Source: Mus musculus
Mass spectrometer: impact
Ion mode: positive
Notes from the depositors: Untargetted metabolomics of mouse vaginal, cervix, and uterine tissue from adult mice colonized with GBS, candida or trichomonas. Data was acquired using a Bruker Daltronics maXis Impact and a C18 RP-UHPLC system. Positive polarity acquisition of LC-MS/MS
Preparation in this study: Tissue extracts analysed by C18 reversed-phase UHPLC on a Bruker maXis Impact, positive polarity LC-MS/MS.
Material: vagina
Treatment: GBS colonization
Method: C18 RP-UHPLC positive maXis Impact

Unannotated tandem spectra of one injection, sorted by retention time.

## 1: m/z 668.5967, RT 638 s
|mass/charge|intensity|
|---|---|
|283.2543|99.4|
|284.2578|20.5|
|311.2851|100.0|
|312.2885|22.9|
|313.2917|2.2|
|668.5972|42.5|

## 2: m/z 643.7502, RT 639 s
|mass/charge|intensity|
|---|---|
|255.2229|3.0|
|283.2538|14.2|
|284.2564|3.8|
|297.2686|3.5|
|311.2863|4.0|
|640.5689|2.6|
|641.3799|2.3|
|641.4659|2.0|
|641.5692|1.9|
|641.6295|1.8|
|641.8950|2.3|
|643.7516|100.0|

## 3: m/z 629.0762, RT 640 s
|mass/charge|intensity|
|---|---|
|158.9594|4.0|
|226.9457|3.4|
|255.2249|3.1|
|283.2537|9.2|
|313.2620|2.5|
|319.2209|4.9|
|370.3223|2.9|
|375.2407|2.8|
|626.5448|4.4|
|627.3929|4.0|
|627.5440|2.0|
|629.0745|100.0|

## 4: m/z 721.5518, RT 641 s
|mass/charge|intensity|
|---|---|
|121.0987|3.7|
|184.0683|36.5|
|226.9450|12.5|
|243.9319|3.6|
|347.2809|8.3|
|397.2622|100.0|
|398.2651|19.0|
|399.2608|5.2|
|577.4941|4.5|
|681.4648|4.6|
|718.4507|4.2|
|718.5052|6.0|
|719.5243|5.6|
|721.5533|89.7|

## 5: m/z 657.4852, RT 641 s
|mass/charge|intensity|
|---|---|
|269.2413|10.5|
|283.2548|62.5|
|284.2573|18.5|
|297.2711|20.1|
|311.2844|56.2|
|312.2856|11.5|
|319.2174|17.4|
|370.3221|14.3|
|375.2464|6.0|
|398.3475|12.8|
|654.5804|53.1|
|655.4745|7.7|
|655.5818|26.1|
|657.4841|100.0|

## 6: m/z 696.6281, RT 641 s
|mass/charge|intensity|
|---|---|
|226.9449|2.0|
|309.2692|15.3|
|310.2715|2.6|
|311.2857|100.0|
|312.2882|17.7|
|313.2896|2.3|
|692.7817|2.6|
|693.1155|8.1|
|693.4489|7.0|
|694.6095|7.5|
|696.6297|22.9|

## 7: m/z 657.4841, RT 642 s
|mass/charge|intensity|
|---|---|
|269.2383|15.9|
|283.2535|79.1|
|284.2585|12.4|
|297.2697|17.9|
|298.2745|6.5|
|311.2844|67.9|
|312.2877|17.7|
|319.2148|19.7|
|370.3233|16.4|
|375.2425|5.7|
|398.3527|16.2|
|654.5818|54.9|
|655.5865|26.2|
|657.4858|100.0|

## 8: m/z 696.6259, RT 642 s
|mass/charge|intensity|
|---|---|
|226.9451|3.0|
|309.2698|12.5|
|310.2705|2.7|
|311.2412|4.6|
|311.2852|100.0|
|312.2888|25.5|
|677.4324|2.1|
|692.7835|6.5|
|693.1169|11.2|
|693.4519|3.9|
|694.6147|7.2|
|696.6293|26.4|

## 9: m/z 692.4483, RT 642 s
|mass/charge|intensity|
|---|---|
|184.0676|8.1|
|216.9143|5.0|
|226.9429|4.5|
|265.9569|2.7|
|309.2709|27.4|
|310.2749|6.6|
|311.1853|2.5|
|311.2848|100.0|
|312.2883|10.9|
|676.4053|2.2|
|690.5715|2.4|
|692.4481|86.2|

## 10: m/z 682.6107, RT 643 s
|mass/charge|intensity|
|---|---|
|283.2545|28.2|
|284.2597|6.9|
|297.2708|61.8|
|298.2781|8.6|
|309.2665|5.5|
|311.2846|100.0|
|312.2892|21.9|
|325.3025|3.0|
|398.3511|7.6|
|399.2411|3.4|
|679.4404|6.8|
|680.4441|4.3|
|680.5997|4.9|
|682.6101|45.8|

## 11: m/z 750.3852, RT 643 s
|mass/charge|intensity|
|---|---|
|146.9771|4.1|
|184.0689|11.6|
|361.2634|5.3|
|547.4537|2.0|
|569.4368|3.4|
|570.4380|2.2|
|693.3254|2.4|
|693.4213|2.5|
|709.3580|100.0|
|710.3605|53.5|
|711.3571|51.4|
|712.3597|16.9|
|747.4745|2.4|
|748.4980|2.8|

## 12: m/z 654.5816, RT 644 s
|mass/charge|intensity|
|---|---|
|269.2422|15.2|
|283.2551|100.0|
|284.2591|16.6|
|297.2719|28.5|
|311.2868|87.6|
|312.2881|15.7|
|319.2159|10.5|
|370.3205|21.4|
|398.3515|22.8|
|628.7386|20.4|
|629.0814|20.5|
|629.4157|11.2|
|652.9119|11.6|
|654.5824|85.5|

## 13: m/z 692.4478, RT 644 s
|mass/charge|intensity|
|---|---|
|148.9912|2.9|
|184.0690|11.7|
|226.9438|7.8|
|309.2703|30.1|
|310.2712|5.3|
|311.2857|100.0|
|312.2838|11.7|
|339.3172|2.4|
|689.4837|2.3|
|692.4481|85.9|

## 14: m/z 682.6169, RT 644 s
|mass/charge|intensity|
|---|---|
|226.9489|2.8|
|283.2548|23.1|
|284.2575|3.8|
|297.2699|62.3|
|298.2722|10.8|
|309.2719|7.0|
|311.2854|100.0|
|312.2903|14.2|
|325.3009|2.9|
|341.2023|3.0|
|398.3519|7.8|
|679.4418|3.2|
|680.5880|6.8|
|682.6121|52.0|

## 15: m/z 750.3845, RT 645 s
|mass/charge|intensity|
|---|---|
|146.9776|2.8|
|184.0685|6.0|
|709.2515|2.9|
|709.3587|100.0|
|710.3630|47.2|
|711.3591|51.4|
|712.3602|17.2|
|713.3640|3.3|
|747.4796|2.3|

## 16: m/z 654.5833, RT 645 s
|mass/charge|intensity|
|---|---|
|158.9620|9.2|
|226.9460|14.6|
|269.2424|17.1|
|283.2566|92.1|
|284.2595|23.3|
|297.2716|27.8|
|311.2869|79.8|
|312.2895|22.5|
|370.3205|44.4|
|398.3520|22.5|
|628.7437|22.4|
|629.0789|15.5|
|629.4116|13.3|
|654.5826|100.0|

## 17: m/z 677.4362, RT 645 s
|mass/charge|intensity|
|---|---|
|129.9846|3.1|
|184.0675|6.8|
|283.2554|9.3|
|297.2721|10.8|
|311.2862|21.3|
|675.4343|3.0|
|675.5037|3.6|
|677.4407|100.0|

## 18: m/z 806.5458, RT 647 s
|mass/charge|intensity|
|---|---|
|86.0929|10.3|
|146.9774|85.4|
|184.0685|100.0|
|601.5017|22.4|
|603.5190|8.9|
|623.4824|52.7|
|624.4838|18.6|
|625.4932|17.7|
|747.4732|49.4|
|748.4749|22.1|
|749.4836|23.6|
|803.5050|7.6|
|804.5179|15.4|
|806.5419|81.3|

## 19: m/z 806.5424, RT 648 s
|mass/charge|intensity|
|---|---|
|86.0950|11.0|
|146.9780|100.0|
|184.0685|90.6|
|601.4973|14.7|
|603.5157|13.1|
|623.4822|40.4|
|624.4838|22.0|
|625.4963|17.7|
|747.4711|40.9|
|748.4739|27.3|
|749.4844|21.1|
|750.4868|10.1|
|804.5146|13.2|
|806.5450|82.7|

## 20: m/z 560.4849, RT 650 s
|mass/charge|intensity|
|---|---|
|240.9121|1.9|
|558.4787|2.1|
|560.4856|100.0|

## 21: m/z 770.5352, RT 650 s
|mass/charge|intensity|
|---|---|
|146.9782|10.5|
|164.0060|11.6|
|184.0687|45.7|
|226.9456|29.7|
|283.2550|77.2|
|284.2582|10.7|
|311.2853|73.3|
|312.2896|13.5|
|340.3108|32.6|
|341.3166|8.8|
|368.3445|33.2|
|727.4421|11.1|
|768.5349|16.3|
|770.5341|100.0|

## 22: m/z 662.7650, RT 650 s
|mass/charge|intensity|
|---|---|
|158.9593|4.3|
|226.9493|7.3|
|283.2554|100.0|
|311.2869|98.9|
|659.4968|14.8|
|660.4941|4.0|
|662.7657|69.6|

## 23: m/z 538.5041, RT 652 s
|mass/charge|intensity|
|---|---|
|252.2616|10.1|
|256.2577|2.5|
|264.2621|100.0|
|265.2642|18.5|
|282.2711|15.7|
|283.2757|2.9|
|520.4946|3.5|

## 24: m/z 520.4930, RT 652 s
|mass/charge|intensity|
|---|---|
|252.2596|10.8|
|264.2621|100.0|
|265.2662|18.1|
|270.3036|4.9|
|282.2706|22.0|
|502.4763|5.0|
|517.3482|4.5|
|518.3654|5.7|
|518.5426|4.2|

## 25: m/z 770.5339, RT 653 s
|mass/charge|intensity|
|---|---|
|146.9778|17.6|
|164.0029|13.8|
|184.0682|69.3|
|226.9460|34.7|
|283.2559|99.3|
|284.2609|25.9|
|311.2864|95.6|
|312.2896|16.8|
|340.3134|46.6|
|368.3436|42.3|
|727.4424|23.4|
|728.4517|19.5|
|768.5320|19.1|
|770.5303|100.0|

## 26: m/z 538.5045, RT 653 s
|mass/charge|intensity|
|---|---|
|129.9841|2.1|
|252.2625|11.4|
|253.2655|3.2|
|264.2616|100.0|
|265.2655|20.8|
|266.2674|2.2|
|282.2720|17.7|
|283.2768|5.0|
|520.4956|2.8|

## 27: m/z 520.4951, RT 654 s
|mass/charge|intensity|
|---|---|
|252.2626|8.5|
|264.2621|100.0|
|265.2647|19.8|
|282.2711|11.3|
|283.2737|4.5|
|517.3572|3.6|
|520.5004|3.9|

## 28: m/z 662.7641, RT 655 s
|mass/charge|intensity|
|---|---|
|158.9580|3.6|
|226.9447|5.3|
|283.2562|100.0|
|297.2650|2.7|
|311.2852|95.4|
|659.4987|3.5|
|662.7649|74.2|

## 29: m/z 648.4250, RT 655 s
|mass/charge|intensity|
|---|---|
|106.9443|2.7|
|158.9618|3.1|
|226.9435|7.4|
|283.2546|5.6|
|311.2921|5.2|
|347.1699|3.5|
|441.2775|4.2|
|560.4949|4.6|
|561.4885|3.4|
|645.4588|3.0|
|645.6584|3.2|
|648.4267|100.0|

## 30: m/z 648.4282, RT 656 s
|mass/charge|intensity|
|---|---|
|158.9596|2.9|
|226.9445|4.8|
|283.2566|5.1|
|297.2737|2.7|
|311.2860|3.0|
|348.1721|2.2|
|441.2754|3.0|
|645.5092|2.3|
|645.6628|2.2|
|648.4246|100.0|

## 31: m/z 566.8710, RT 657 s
|mass/charge|intensity|
|---|---|
|90.9741|11.5|
|158.9604|55.5|
|226.9453|100.0|
|227.9516|4.0|
|262.2449|9.5|
|263.2459|3.5|
|280.2541|3.2|
|294.9318|3.7|
|362.9119|4.1|

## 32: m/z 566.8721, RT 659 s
|mass/charge|intensity|
|---|---|
|90.9752|27.3|
|158.9601|39.9|
|159.9652|2.9|
|226.9457|100.0|
|227.9477|6.9|
|250.2460|3.9|
|262.2495|18.7|
|263.2494|3.9|
|264.2565|3.9|
|362.9125|2.6|

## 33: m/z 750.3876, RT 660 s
|mass/charge|intensity|
|---|---|
|146.9796|9.0|
|184.0707|18.9|
|279.2628|4.4|
|361.2674|7.0|
|364.2505|9.1|
|385.2647|44.6|
|386.2654|10.2|
|693.4360|5.6|
|709.3617|100.0|
|710.3654|53.4|
|711.3634|56.1|
|712.3636|18.6|
|726.8057|4.3|
|747.4960|4.5|

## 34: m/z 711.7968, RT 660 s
|mass/charge|intensity|
|---|---|
|184.0665|3.7|
|226.9454|4.6|
|283.2571|7.6|
|311.2860|9.8|
|708.4094|9.0|
|709.3588|4.8|
|709.4052|4.9|
|709.5075|4.7|
|711.8000|100.0|

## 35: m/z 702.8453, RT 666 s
|mass/charge|intensity|
|---|---|
|90.9741|12.9|
|158.9612|13.5|
|184.0699|12.9|
|226.9471|100.0|
|265.9532|5.1|
|294.9320|9.4|
|311.2868|5.6|
|339.2836|30.9|
|340.2808|5.0|
|362.9177|12.2|
|364.2538|9.7|
|430.8998|5.5|
|639.4831|15.1|
|682.1219|6.6|

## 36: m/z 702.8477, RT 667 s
|mass/charge|intensity|
|---|---|
|90.9753|6.9|
|158.9605|18.2|
|184.0698|30.7|
|226.9468|100.0|
|339.2844|34.6|
|362.9154|14.2|
|430.9102|7.9|
|563.5048|6.8|
|639.4769|25.2|
|682.1030|5.8|
|682.4504|7.9|
|683.1130|5.2|
|699.4975|8.0|
|700.4979|8.3|

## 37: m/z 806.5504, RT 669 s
|mass/charge|intensity|
|---|---|
|146.9782|72.7|
|184.0697|100.0|
|226.9476|13.0|
|265.9564|9.1|
|601.5034|14.1|
|603.5187|8.2|
|623.4863|38.2|
|624.4879|13.3|
|625.4975|20.5|
|626.5056|8.2|
|747.4755|28.7|
|748.4778|19.6|
|749.4929|14.0|
|806.5472|58.2|

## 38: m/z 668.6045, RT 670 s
|mass/charge|intensity|
|---|---|
|283.2575|100.0|
|284.2613|20.9|
|285.2632|2.4|
|311.2884|97.9|
|312.2911|21.4|
|313.2940|2.6|
|668.6038|43.3|

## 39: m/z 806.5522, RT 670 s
|mass/charge|intensity|
|---|---|
|86.0946|10.0|
|146.9793|59.9|
|184.0697|100.0|
|185.0726|7.2|
|226.9453|9.1|
|601.5092|9.1|
|623.4880|30.0|
|624.4941|8.0|
|625.5020|16.7|
|747.4752|28.5|
|748.4758|18.2|
|749.4933|15.7|
|803.5252|8.6|
|806.5499|61.0|

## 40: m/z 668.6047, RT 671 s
|mass/charge|intensity|
|---|---|
|283.2579|100.0|
|284.2613|20.6|
|285.2645|2.3|
|311.2884|99.6|
|312.2917|22.6|
|313.2963|2.5|
|668.6037|42.2|

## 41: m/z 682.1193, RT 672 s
|mass/charge|intensity|
|---|---|
|283.2563|29.2|
|284.2611|2.9|
|295.2590|2.8|
|297.2729|60.0|
|298.2751|9.5|
|309.2711|2.8|
|311.2883|100.0|
|312.2918|27.9|
|325.2679|2.8|
|325.3049|3.3|
|398.3545|5.9|
|679.4305|4.1|
|680.6144|3.6|
|682.1166|52.5|

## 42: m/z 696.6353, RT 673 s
|mass/charge|intensity|
|---|---|
|309.2724|12.5|
|310.2744|2.8|
|311.2885|100.0|
|312.2919|22.3|
|562.5020|2.1|
|694.6218|7.3|
|696.6325|19.7|

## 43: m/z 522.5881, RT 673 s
|mass/charge|intensity|
|---|---|
|270.3078|2.5|
|520.3279|3.9|
|520.5678|10.8|
|522.5867|100.0|

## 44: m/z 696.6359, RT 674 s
|mass/charge|intensity|
|---|---|
|309.2732|11.3|
|310.2757|3.7|
|311.2883|100.0|
|312.2933|23.2|
|313.2978|2.7|
|694.6205|8.3|
|696.6348|23.1|

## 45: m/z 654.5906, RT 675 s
|mass/charge|intensity|
|---|---|
|158.9612|6.5|
|226.9483|14.1|
|269.2411|8.5|
|283.2582|100.0|
|284.2620|18.2|
|297.2756|9.3|
|311.2906|73.9|
|312.2926|22.7|
|313.3003|4.2|
|370.3229|30.1|
|371.3360|6.7|
|398.3545|25.6|
|399.3600|6.1|
|654.5886|67.5|

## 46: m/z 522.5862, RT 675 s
|mass/charge|intensity|
|---|---|
|298.3429|2.3|
|520.5716|6.5|
|522.5874|100.0|

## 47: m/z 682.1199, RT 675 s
|mass/charge|intensity|
|---|---|
|226.9458|2.6|
|283.2579|34.2|
|284.2631|7.6|
|295.2587|3.6|
|297.2725|58.4|
|298.2787|8.9|
|309.2690|3.1|
|311.2889|100.0|
|312.2936|28.2|
|325.2666|4.0|
|325.3060|2.4|
|398.3551|6.1|
|680.6036|8.2|
|682.1185|31.9|

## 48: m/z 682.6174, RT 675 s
|mass/charge|intensity|
|---|---|
|283.2574|30.2|
|284.2558|6.3|
|295.2650|2.5|
|297.2727|66.2|
|298.2778|13.5|
|299.2837|2.5|
|311.2891|100.0|
|312.2928|23.6|
|313.2907|3.4|
|325.2692|2.4|
|398.3589|6.5|
|399.3575|2.3|
|680.6081|4.1|
|682.6190|52.3|

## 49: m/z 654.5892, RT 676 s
|mass/charge|intensity|
|---|---|
|158.9591|5.3|
|226.9491|11.2|
|283.2585|100.0|
|284.2621|22.0|
|297.2369|4.1|
|297.2742|12.9|
|298.2745|4.5|
|311.2886|74.4|
|312.2932|19.6|
|370.3241|33.3|
|371.3309|6.1|
|398.3560|28.6|
|399.3586|13.1|
|654.5884|69.7|

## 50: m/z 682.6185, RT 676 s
|mass/charge|intensity|
|---|---|
|158.9591|3.0|
|283.2588|24.4|
|284.2630|3.6|
|295.2568|3.9|
|297.2739|50.5|
|298.2765|8.6|
|309.2776|3.9|
|311.2892|100.0|
|312.2938|20.3|
|325.2696|4.1|
|398.3539|5.6|
|399.3573|3.1|
|663.4388|3.2|
|682.6191|48.2|

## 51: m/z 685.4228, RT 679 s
|mass/charge|intensity|
|---|---|
|311.2893|0.8|
|682.1222|0.5|
|685.4227|100.0|

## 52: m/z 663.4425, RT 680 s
|mass/charge|intensity|
|---|---|
|158.9620|9.3|
|226.9475|6.3|
|283.2586|55.9|
|311.2886|68.3|
|439.1971|41.7|
|440.2072|7.3|
|495.2570|100.0|
|496.2610|27.3|
|551.3189|78.0|
|552.3208|24.6|
|553.3240|6.4|
|607.3806|45.5|
|608.3823|25.6|
|663.4411|21.0|

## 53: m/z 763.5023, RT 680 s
|mass/charge|intensity|
|---|---|
|101.0693|100.0|
|102.0729|5.7|
|120.9643|10.3|
|164.0056|28.5|
|184.0711|48.3|
|313.2687|5.6|
|339.2808|8.1|
|599.4865|9.3|
|621.4741|24.7|
|622.4688|8.0|
|625.5091|29.5|
|626.5117|8.5|
|705.4745|5.5|
|719.4485|14.7|

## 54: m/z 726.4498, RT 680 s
|mass/charge|intensity|
|---|---|
|685.4230|100.0|
|686.4262|47.7|
|687.4291|11.1|

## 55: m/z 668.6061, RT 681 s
|mass/charge|intensity|
|---|---|
|226.9472|2.4|
|283.2053|2.3|
|283.2588|100.0|
|284.2625|19.6|
|311.2891|90.1|
|312.2934|22.6|
|313.2975|2.3|
|668.6061|39.5|

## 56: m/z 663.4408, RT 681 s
|mass/charge|intensity|
|---|---|
|226.9489|8.1|
|283.2577|70.1|
|311.2893|62.5|
|439.1962|28.9|
|440.1992|12.8|
|495.2583|100.0|
|496.2587|38.3|
|497.2593|9.6|
|551.3188|85.7|
|552.3231|29.5|
|607.3804|61.5|
|608.3810|24.3|
|609.3894|6.4|
|663.4427|26.0|

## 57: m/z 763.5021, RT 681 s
|mass/charge|intensity|
|---|---|
|101.0693|100.0|
|120.9638|13.8|
|146.9813|7.0|
|164.0063|20.5|
|184.0707|38.4|
|226.9484|8.2|
|599.4901|14.1|
|621.4742|25.7|
|623.4847|5.3|
|625.5095|27.1|
|626.5110|9.0|
|705.4760|8.5|
|719.4473|11.2|
|720.4479|6.5|

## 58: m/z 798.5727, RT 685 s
|mass/charge|intensity|
|---|---|
|184.0710|13.7|
|226.9479|4.6|
|311.2896|100.0|
|312.2936|19.9|
|368.3462|43.6|
|369.3477|11.4|
|408.3386|7.8|
|619.4571|4.6|
|753.4750|4.6|
|754.4684|5.6|
|795.1951|4.7|
|795.4879|4.0|
|796.5119|11.6|
|798.5735|75.4|

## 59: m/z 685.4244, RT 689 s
|mass/charge|intensity|
|---|---|
|158.9592|4.1|
|283.2596|25.7|
|284.2621|14.2|
|297.2748|66.8|
|298.2778|20.9|
|311.2899|100.0|
|312.2949|29.2|
|325.2671|3.2|
|325.3035|3.1|
|398.3571|5.7|
|682.6230|33.7|
|683.4189|2.9|
|683.6323|27.2|
|685.4251|96.2|

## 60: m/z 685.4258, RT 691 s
|mass/charge|intensity|
|---|---|
|226.9449|6.6|
|283.2586|35.3|
|284.2601|7.5|
|297.2737|67.8|
|298.2776|15.2|
|311.2900|100.0|
|312.2932|25.5|
|313.2933|4.0|
|325.3024|3.8|
|398.3519|3.7|
|615.4822|8.7|
|682.6235|43.7|
|683.6235|23.4|
|685.4263|66.6|
